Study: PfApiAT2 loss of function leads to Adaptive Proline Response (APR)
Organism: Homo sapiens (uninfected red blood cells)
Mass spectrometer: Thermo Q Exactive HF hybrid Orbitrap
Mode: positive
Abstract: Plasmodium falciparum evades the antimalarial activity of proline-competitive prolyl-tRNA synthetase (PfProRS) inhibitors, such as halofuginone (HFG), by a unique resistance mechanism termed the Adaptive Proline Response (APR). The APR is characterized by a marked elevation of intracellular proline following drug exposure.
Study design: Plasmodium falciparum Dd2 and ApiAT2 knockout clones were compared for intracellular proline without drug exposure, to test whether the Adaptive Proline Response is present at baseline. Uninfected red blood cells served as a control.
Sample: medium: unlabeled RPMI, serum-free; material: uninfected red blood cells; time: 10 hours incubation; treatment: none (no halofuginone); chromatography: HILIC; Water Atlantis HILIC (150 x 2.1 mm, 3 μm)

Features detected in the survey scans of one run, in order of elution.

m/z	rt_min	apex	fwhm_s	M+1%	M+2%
378.804	7.71	2.0e5	3	-	-
794.614	7.72	1.0e6	4	15	81
462.765	7.72	7.4e5	4	-	-
382.772	7.72	5.8e5	5	-	-
418.730	7.72	3.8e5	6	-	-
630.688	7.72	3.1e5	4	-	-
714.649	7.72	2.8e5	3	-	-
294.843	7.72	1.8e6	5	-	-
798.611	7.72	2.6e5	3	-	-
546.727	7.73	1.1e6	4	-	-
210.882	7.73	9.6e5	5	-	-
126.921	7.73	8.3e5	5	-	-
632.658	7.73	3.3e5	5	-	-
710.652	7.73	1.3e6	4	14	68
112.896	7.73	9.9e5	2	-	-
464.735	7.73	5.7e5	5	-	-
612.716	7.73	4.6e5	6	12	-
550.695	7.73	3.0e5	5	-	-
634.655	7.73	2.5e5	5	-	-
261.928	7.74	5.6e5	4	-	-
778.639	7.74	4.7e5	5	18	-
254.043	7.74	2.5e5	6	-	-
527.760	7.74	2.1e5	5	-	-
209.887	7.74	3.4e5	4	-	-
280.818	7.74	3.0e5	2	-	-
148.060	7.75	9.0e5	4	-	-
345.889	7.75	4.0e5	3	-	-
646.287	7.75	7.9e5	4	33	20
223.972	7.75	7.5e5	4	-	-
130.050	7.75	3.2e5	4	-	-
526.377	7.75	2.5e5	4	-	-
74.060	7.76	2.7e5	2	-	-
363.899	7.76	2.5e5	4	-	-
279.938	7.76	2.2e5	4	-	-
525.374	7.77	1.3e6	4	-	-
564.325	7.77	6.5e5	5	31	-
546.353	7.77	2.0e5	3	36	-
348.152	7.78	2.7e5	5	-	-
310.197	7.78	3.0e5	4	15	-
195.977	7.78	1.8e6	4	7	14
120.066	7.79	1.1e6	4	-	-
74.060	7.79	2.9e5	4	-	-
102.055	7.79	2.8e5	5	-	-
560.310	7.80	1.9e6	3	32	-
522.355	7.80	1.2e6	4	30	-
180.003	7.80	2.8e5	4	-	-
186.230	7.81	2.6e5	4	-	-
181.961	7.81	1.9e6	4	4	14
510.355	7.81	4.3e5	4	33	-
196.878	7.82	1.8e6	9	-	-
548.311	7.82	6.8e5	3	28	-
186.213	7.82	3.4e5	4	-	-
214.079	7.82	2.7e5	5	-	-
214.100	7.82	2.2e5	6	-	-
150.112	7.83	1.3e6	2	-	-
146.980	7.83	5.9e5	4	-	-
342.860	7.83	2.6e5	6	-	-
258.899	7.83	1.3e6	9	-	-
106.050	7.83	1.2e6	4	4	-
165.988	7.83	6.1e5	4	-	-
124.087	7.83	5.6e5	5	-	-
198.876	7.83	2.9e5	9	-	-
301.094	7.83	1.9e6	4	15	7
144.982	7.84	1.4e6	4	7	46
263.139	7.84	7.3e5	4	18	-
188.068	7.84	6.4e5	4	-	-
558.295	7.84	3.2e5	3	30	-
150.112	7.85	1.7e6	2	8	-
83.060	7.85	4.9e5	5	-	-
262.084	7.85	3.9e5	4	-	-
186.213	7.85	4.1e5	8	-	-
520.341	7.85	3.7e5	4	39	-
214.840	7.85	2.3e5	4	-	-
144.982	7.86	1.6e6	1	6	-
132.102	7.86	2.4e5	6	-	-
510.391	7.86	2.0e5	3	30	-
174.886	7.86	6.4e5	5	-	-
212.842	7.87	1.1e6	5	-	-
618.256	7.87	9.7e5	5	25	-
196.868	7.87	9.4e5	5	-	-
164.128	7.87	7.6e5	5	-	-
602.283	7.87	7.4e5	4	26	9
224.128	7.87	2.5e5	4	-	-
158.922	7.88	6.1e5	16	-	-
146.980	7.88	6.9e5	4	-	-
83.060	7.88	5.4e5	9	-	-
242.925	7.88	4.0e5	13	-	-
180.894	7.88	3.6e5	6	-	-
158.912	7.88	2.4e5	5	-	-
199.101	7.89	6.2e5	6	-	-
287.038	7.90	6.3e5	3	13	44
90.055	7.90	1.3e6	1	-	-
207.023	7.90	7.8e5	3	8	10
84.911	7.90	4.3e5	1	-	-
169.067	7.91	2.3e5	4	-	-
354.223	7.91	2.2e5	4	-	-
118.123	7.92	2.0e5	15	-	-
206.072	7.92	2.9e5	4	-	-
186.230	7.93	4.1e5	6	-	-
546.332	7.93	2.0e5	2	27	-
